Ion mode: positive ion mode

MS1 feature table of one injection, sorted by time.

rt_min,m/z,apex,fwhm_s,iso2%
17.34,569.575,4.6e1,3,-
17.34,488.361,3.8e1,6,-
17.34,521.488,3.7e1,8,-
17.34,974.807,3.5e1,5,-
17.34,505.448,2.5e1,5,-
17.34,401.281,2.3e1,4,-
17.34,413.271,5.8e1,6,-
17.34,498.502,5.8e1,26,-
17.34,129.988,5.3e1,18,-
17.34,573.509,4.8e1,15,-
17.34,509.486,3.1e1,5,-
17.34,545.475,3.0e1,11,-
17.34,570.467,2.8e1,4,-
17.34,741.884,2.7e1,4,-
17.34,495.467,2.5e1,11,-
17.34,503.416,1.6e1,6,-
17.34,479.431,1.4e1,7,-
17.35,714.682,4.2e1,5,-
17.35,675.662,3.3e1,4,-
17.35,721.729,2.1e1,4,-
17.35,414.265,1.4e1,4,-
17.36,399.314,6.8e1,10,-
17.36,656.614,6.0e1,11,-
17.36,634.879,5.9e1,4,-
17.36,512.520,5.6e1,4,-
17.36,541.546,4.5e1,9,-
17.36,406.339,3.8e1,4,-
17.36,575.396,2.1e1,3,-
17.37,539.533,5.0e1,5,-
17.37,685.649,3.3e1,3,-
17.37,530.474,3.1e1,5,-
17.37,468.446,2.3e1,8,-
17.37,864.757,1.7e1,5,-
17.37,804.764,1.3e1,4,-
17.37,243.943,1.3e1,3,-
17.38,469.928,5.5e1,11,-
17.38,523.503,4.8e1,4,-
17.38,530.833,3.0e1,6,-
17.38,102.090,2.4e1,20,-
17.39,665.669,5.1e1,15,-
